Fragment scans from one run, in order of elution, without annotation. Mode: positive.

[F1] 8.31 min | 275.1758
{219.1292, 100};{257.2545, 38};{218.2438, 10};{217.2183, 6};{189.1344, 6};{258.1507, 4}
{233.2581, 4};{247.2301, 4}

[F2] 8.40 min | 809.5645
{434.1747, 100};{791.5540, 32};{433.5110, 22};{750.6995, 19};{798.5431, 15};{721.4978, 14}
{749.4520, 11};{792.5189, 10};{432.4388, 9};{712.6628, 8};{664.6023, 8};{731.1749, 7}
{481.4229, 7};{751.6431, 7};{605.7358, 7};{679.5629, 7};{373.1929, 7};{719.5480, 7}
{733.7064, 6};{763.7516, 6};{237.0054, 6};{609.1560, 6};{753.7562, 6};{765.3884, 6}
{631.7878, 6};{722.7166, 6};{412.1025, 6};{519.4446, 6};{435.0500, 6};{527.4033, 6}
{747.5686, 6};{539.4061, 5};{732.3966, 5};{525.2886, 5};{235.0778, 5};{621.5259, 5}

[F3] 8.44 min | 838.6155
{207.9982, 100};{631.5660, 30};{120.9660, 16};{653.5465, 11};{654.2899, 5};{110.0212, 5}
{271.8771, 5};{209.9326, 5};{646.8253, 5};{566.9894, 4};{823.0190, 4};{567.8769, 4}
{625.3232, 4};{261.0916, 4};{205.8076, 4};{412.7442, 4};{196.2394, 4};{307.9296, 4}
{266.9995, 4};{111.9114, 3};{156.8561, 3}

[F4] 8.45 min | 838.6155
{751.5819, 100};{653.6569, 96};{631.7098, 75};{207.9353, 58};{740.7609, 45};{820.7446, 39}
{838.6097, 31};{803.6448, 12};{795.3071, 11};{654.6074, 11};{749.7003, 10};{671.9530, 10}
{821.4517, 8};{794.6572, 7};{642.5420, 7};{399.1575, 6};{780.6383, 6};{598.3255, 6}
{753.2649, 6};{776.1003, 6};{778.8392, 5};{687.0385, 5};{530.4733, 4};{539.4634, 4}
{744.7402, 4};{292.1866, 4};{810.1505, 4};{696.7599, 4};{424.5075, 4};{739.1316, 4}
{632.6021, 4};{557.2535, 4};{241.0121, 4};{718.8146, 4};{480.3369, 4};{483.6624, 4}

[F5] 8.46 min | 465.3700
{378.2847, 100};{377.2748, 74};{376.2806, 48};{447.1994, 25};{405.3635, 6};{351.2658, 4}
{379.9441, 3};{335.7126, 3}

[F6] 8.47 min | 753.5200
{377.2916, 100};{376.3004, 61};{378.2823, 58}

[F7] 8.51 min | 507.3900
{132.0483, 100};{489.3483, 15};{376.3396, 10};{490.3879, 7};{420.3645, 4};{456.4940, 4}
{449.3275, 4};{377.3700, 4}

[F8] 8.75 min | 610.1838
{355.0703, 100};{285.0099, 35};{299.0620, 26};{221.0845, 25};{239.0951, 19};{149.0450, 19}
{281.0515, 12};{400.9851, 12};{415.0366, 9};{418.9959, 9};{167.0557, 7};{344.9764, 6}

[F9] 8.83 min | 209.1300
{191.2061, 100};{126.0510, 42};{57.0778, 33};{167.1460, 18};{153.1964, 18};{163.1982, 16}
{192.1386, 11};{123.0929, 7};{108.1241, 7};{121.1256, 5};{173.2181, 5};{165.1702, 4}
{130.1731, 4};{133.1306, 4};{193.1617, 3};{113.1497, 3};{207.0234, 3};{139.1811, 3}

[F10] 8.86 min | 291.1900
{273.2155, 100};{274.2595, 78};{209.1682, 43};{231.2300, 20};{245.2840, 16};{149.0817, 15}
{233.2209, 14};{263.2160, 12};{220.2684, 9};{189.1984, 9};{235.2027, 8};{175.2110, 6}
{105.1253, 6};{223.2496, 6};{205.1722, 5};{151.0664, 5};{247.1773, 5};{125.1208, 5}
{121.1634, 4};{147.0233, 4};{259.1540, 4};{228.2698, 4};{203.1480, 4};{219.1602, 3}
{193.2008, 3};{207.1795, 3};{275.2626, 3}

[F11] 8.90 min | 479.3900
{102.1177, 100};{103.1261, 53};{376.4185, 45};{461.3124, 32};{378.3676, 26};{377.3481, 21}
{104.1234, 14};{421.1876, 12};{419.1625, 11};{462.2776, 11};{443.4462, 5};{435.3934, 5}
{379.3787, 4};{470.6795, 3};{444.3319, 3};{416.2348, 3}

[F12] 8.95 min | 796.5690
{778.7861, 100};{507.1806, 38};{621.1266, 34};{589.7402, 32};{333.1930, 31};{779.5812, 31}
{402.3113, 29};{652.8742, 29};{698.7196, 26};{627.5397, 26};{611.5471, 25};{497.5793, 25}
{600.2607, 23};{605.5889, 23};{736.5245, 23};{787.4778, 22};{709.7054, 22};{753.0966, 22}
{666.6577, 21};{461.5160, 20};{720.5786, 19};{399.2950, 18};{761.7446, 18};{747.5745, 18}
{215.1055, 17};{513.4485, 16};{565.5038, 15};{623.8687, 15};{768.0490, 14};{524.3306, 14}
{717.5786, 14};{647.6277, 14};{752.4397, 14};{420.3722, 13};{735.0089, 13};{769.4542, 13}

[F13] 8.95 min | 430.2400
{216.1232, 100};{430.2441, 70};{123.1169, 16};{176.0920, 6};{360.0291, 5};{242.1385, 4}

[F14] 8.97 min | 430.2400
{216.1347, 100};{321.0132, 16};{342.0899, 12};{413.3451, 9};{318.9205, 8};{298.1982, 7}
{412.3640, 4};{341.1384, 4};{216.8850, 3};{123.1031, 3}

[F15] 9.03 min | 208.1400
{190.1540, 100};{163.1956, 89};{193.1726, 41};{165.1683, 25};{151.0741, 22};{167.1781, 21}
{181.2120, 20};{201.0881, 17};{190.7768, 16};{150.1307, 15};{149.1236, 12};{166.0607, 9}
{152.0964, 9};{147.9390, 8}

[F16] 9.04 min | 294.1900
{210.0731, 100};{276.1605, 58};{209.0790, 49};{211.0915, 38};{277.1264, 10};{275.2390, 8}
{237.2511, 6}

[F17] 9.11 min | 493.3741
{118.0491, 100};{475.4023, 19};{376.3445, 8};{378.3561, 7};{476.4129, 7};{434.8547, 5}
{433.0105, 5};{447.3513, 5};{457.2709, 5};{435.4847, 4};{405.3229, 4};{116.1465, 4}
{458.3855, 3};{449.0533, 3}

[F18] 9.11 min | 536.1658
{299.0618, 100};{281.0512, 48};{149.0449, 43};{415.0365, 42};{344.9764, 19};{359.0284, 16}
{167.0555, 16};{223.0636, 9};{221.0842, 9};{239.0948, 7};{341.0176, 7};{142.1227, 5}
{225.0428, 3};{326.9648, 3}

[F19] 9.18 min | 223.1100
{205.1460, 100};{207.0241, 65};{105.0285, 56};{145.1161, 40};{177.1249, 22};{163.0818, 10}
{149.1595, 8};{187.1508, 7};{167.1506, 7};{181.1595, 7};{165.1816, 7};{179.2325, 5}
{209.1020, 4};{135.1772, 4};{206.0590, 4};{117.0627, 3};{151.1646, 3};{153.1204, 3}

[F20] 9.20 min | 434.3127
{376.3828, 100};{417.2607, 28};{416.3804, 21};{322.9973, 12};{324.9934, 8};{385.3984, 5}
{251.2559, 5};{398.2369, 5};{249.2101, 5};{127.1163, 5};{161.1178, 5};{322.1785, 4}
{280.1671, 4};{377.9446, 4};{399.0326, 4};{320.8752, 4};{405.4201, 4};{266.1786, 3}
{370.2124, 3}

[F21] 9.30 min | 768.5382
{751.5878, 100};{750.7289, 64};{733.5387, 28};{676.5469, 28};{750.0404, 25};{627.8011, 24}
{737.8910, 23};{208.2475, 19};{604.6167, 19};{694.2880, 18};{536.6354, 17};{224.0822, 16}
{192.9557, 15};{681.3394, 15};{741.1388, 15};{580.0785, 14};{583.6053, 14};{707.5831, 13}
{510.9002, 13};{650.2360, 13};{346.8066, 13};{503.1719, 12};{643.3500, 12};{638.4263, 12}
{664.5233, 11};{453.2191, 11};{712.6650, 11};{586.4944, 11};{624.4882, 10};{684.3867, 10}
{435.3877, 10};{501.1986, 10};{565.3796, 10};{459.3110, 10};{483.4327, 10};{752.4268, 10}

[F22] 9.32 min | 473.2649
{455.3368, 100};{456.2149, 87};{413.1812, 30};{415.2784, 29};{417.4284, 20};{267.1487, 19}
{341.2567, 16};{283.3046, 16};{429.3689, 13};{372.3836, 13};{463.7237, 12};{374.3732, 11}
{343.3000, 11};{437.4173, 11};{385.3279, 10};{383.3266, 9};{410.9453, 9};{387.2770, 9}
{325.2205, 9};{454.1917, 9};{409.4237, 8};{339.3214, 7};{299.9789, 7};{456.8817, 6}
{395.4604, 6};{353.2395, 6};{309.2654, 6};{371.3042, 6};{414.3160, 6};{277.2611, 5}
{295.3318, 5};{334.3597, 5};{370.1584, 5};{416.2370, 5};{373.2344, 5};{386.2900, 5}

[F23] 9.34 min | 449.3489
{376.3364, 100};{431.3344, 34};{432.3290, 14};{391.4562, 12};{403.3248, 7};{281.1006, 6}
{433.1975, 6};{389.3111, 6};{295.0870, 6};{393.2047, 4};{413.3464, 4};{373.3853, 3}
{349.3147, 3}

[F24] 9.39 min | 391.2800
{279.1031, 100};{373.2206, 62};{148.9541, 54};{113.0591, 33};{261.0107, 28};{374.2493, 17}
{316.2891, 12};{345.3131, 11};{331.2003, 9};{167.0407, 9};{347.2496, 8};{349.3460, 7}
{355.1731, 6};{333.1575, 5};{317.2815, 5};{289.2629, 4};{356.1786, 4};{251.0965, 4}
{363.1882, 4};{329.2091, 3};{237.1782, 3};{309.2792, 3};{263.2098, 3};{303.1692, 3}

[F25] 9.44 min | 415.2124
{119.0585, 100};{295.0826, 31};{397.2021, 12};{277.0456, 8};{279.1031, 7};{127.0087, 6}
{351.2830, 5};{132.9935, 5}

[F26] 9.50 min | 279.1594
{205.0383, 100};{261.2062, 68};{149.0188, 22};{221.1213, 14};{243.1971, 12};{219.1416, 9}
{143.0950, 9};{142.0784, 7};{233.2082, 6};{237.1854, 6};{159.1133, 5};{247.1588, 5}
{137.1746, 4};{203.2364, 4};{262.1586, 4};{251.2039, 4};{179.1362, 3}

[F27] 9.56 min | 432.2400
{415.2425, 100};{387.2731, 34};{414.2340, 34};{320.9396, 30};{323.0061, 23};{369.3259, 7}
{374.2332, 6};{400.2202, 5};{319.0422, 5};{322.0377, 4};{397.3035, 4};{386.3349, 4}
{99.0401, 4};{210.9414, 4};{320.0190, 4};{343.0297, 4};{330.2189, 4};{344.0659, 4}
{396.3251, 3}

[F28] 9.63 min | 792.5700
{607.6739, 100};{606.7458, 16};{605.6743, 10};{774.6227, 6}

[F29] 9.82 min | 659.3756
{641.4941, 100};{601.4738, 80};{650.6222, 47};{265.3348, 44};{642.4127, 36};{529.4686, 32}
{623.5995, 32};{539.2424, 27};{599.4498, 26};{629.7003, 23};{535.2957, 23};{565.5871, 22}
{427.4482, 21};{329.1175, 20};{615.1503, 20};{606.3310, 19};{351.2969, 19};{583.5519, 19}
{581.3607, 18};{571.5101, 18};{515.5360, 18};{303.2190, 17};{624.6678, 17};{598.6436, 16}
{616.1924, 15};{471.4384, 15};{645.2191, 15};{561.5056, 15};{357.3030, 15};{487.2308, 15}
{307.2365, 15};{395.4563, 14};{585.6581, 14};{393.2620, 14};{579.1012, 14};{237.1537, 13}

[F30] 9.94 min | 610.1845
{355.0701, 100};{285.0097, 28};{221.0844, 24};{299.0619, 23};{239.0950, 18};{149.0450, 15}
{415.0370, 11};{281.0513, 11};{400.9853, 11};{418.9953, 9};{167.0556, 6};{344.9769, 5}

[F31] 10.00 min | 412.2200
{394.4212, 100};{395.3134, 89};{351.2333, 75};{393.4171, 23};{328.3442, 21};{311.3241, 18}
{329.3121, 15};{352.2525, 13};{353.2553, 10};{338.3123, 9};{349.2845, 8};{377.3093, 8}
{291.2539, 7};{337.3656, 7};{313.2950, 6};{282.2704, 6};{364.1299, 6};{369.2903, 6}
{237.1884, 5};{380.9903, 5};{354.2053, 5}

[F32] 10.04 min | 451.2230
{433.3069, 100};{395.1418, 42};{391.2686, 34};{387.3284, 18};{434.3191, 16};{405.3130, 12}
{415.3912, 12};{393.3203, 12};{377.4166, 11};{351.3528, 10};{337.3114, 10};{392.1568, 8}
{376.3446, 7};{419.3195, 7};{363.3999, 7};{349.1979, 7};{407.2734, 6};{293.1737, 6}
{409.4794, 5};{318.0753, 5};{323.2979, 5};{423.0364, 5};{279.2918, 5};{333.2670, 5}
{265.1455, 5};{307.2487, 4};{375.2331, 4};{353.2049, 4};{308.9224, 4};{335.0526, 4}
{435.1465, 4};{380.2341, 4};{442.3048, 4};{421.4333, 3};{432.2582, 3};{225.2216, 3}

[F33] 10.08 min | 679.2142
{661.5496, 100};{567.4077, 43};{662.5697, 43};{619.1907, 38};{540.4163, 34};{660.5524, 28}
{556.7851, 18};{549.4370, 18};{505.3734, 17};{617.2629, 11};{428.3673, 11};{469.1899, 11}
{671.2245, 10};{335.3611, 10};{603.3286, 10};{538.5035, 10};{625.2727, 10};{307.3812, 10}
{291.3415, 9};{632.6475, 9};{466.6532, 9};{548.6492, 9};{545.7314, 9};{463.3662, 9}
{635.4508, 9};{443.3206, 9};{403.4033, 8};{643.5001, 8};{647.4932, 8};{670.5661, 8}
{561.2894, 8};{409.0560, 8};{193.1158, 8};{602.5567, 8};{575.5612, 7};{417.2567, 7}

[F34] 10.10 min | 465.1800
{433.2207, 100};{387.2418, 71};{409.1424, 38};{447.3097, 7};{377.3045, 6};{331.2669, 4}
{448.2052, 3}

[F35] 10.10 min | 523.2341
{108.0444, 100};{505.1046, 11};{412.0453, 9};{465.1855, 9};{421.2259, 8};{457.4896, 7}
{365.1882, 6};{123.9013, 6};{365.6504, 6};{168.9250, 5};{300.6892, 5};{223.9416, 5}

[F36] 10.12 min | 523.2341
{505.2572, 100};{465.2762, 44};{506.2411, 18};{421.3835, 16};{463.3459, 12};{325.4057, 9}
{507.3750, 6};{478.5244, 6};{393.2250, 6};{488.4858, 5};{449.2810, 4};{461.4414, 4}
{309.2146, 4};{407.4000, 4};{429.3370, 4};{479.3987, 3};{369.2935, 3};{401.3508, 3}

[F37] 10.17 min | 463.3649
{376.2599, 100};{407.1015, 66};{275.0073, 17};{351.0395, 15};{147.1173, 8};{390.2715, 8}
{128.0513, 7};{354.0618, 6};{378.2723, 6};{448.2488, 6};{181.1137, 6};{345.0726, 5}

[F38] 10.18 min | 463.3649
{376.3292, 100};{407.1740, 57};{446.1795, 56};{445.3658, 23};{390.3744, 9};{403.2961, 4}
{428.1898, 3};{421.0193, 3}

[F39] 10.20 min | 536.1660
{299.0620, 100};{281.0513, 49};{149.0450, 47};{415.0367, 42};{344.9765, 19};{167.0555, 18}
{359.0288, 15};{223.0636, 10};{221.0842, 9};{239.0951, 7};{341.0182, 6};{326.9657, 4}
{225.0433, 3}

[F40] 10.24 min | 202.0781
{184.1453, 100};{141.1688, 20};{185.0966, 19};{142.1224, 17};{161.0558, 16};{156.1431, 5}
{145.1609, 4};{102.0283, 3}

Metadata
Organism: Homo sapiens
MS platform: LTQ Orbitrap Velos
Preparation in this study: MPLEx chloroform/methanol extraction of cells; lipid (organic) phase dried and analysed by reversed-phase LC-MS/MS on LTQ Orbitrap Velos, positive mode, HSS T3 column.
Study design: Lipidomics of primary human airway epithelial cells infected with recombinant icMERS-CoV or mock-treated, sampled over a 0 to 48 h time course. The design compares infected with time-matched mock cells to define the host lipid response.
This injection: method: lipidomics, positive mode, LC-MS/MS, LTQ Orbitrap Velos; treatment: icMERS-CoV infection; extract: MPLEx chloroform/methanol, lipid phase; material: primary human airway epithelial cells; time: 12 h
Data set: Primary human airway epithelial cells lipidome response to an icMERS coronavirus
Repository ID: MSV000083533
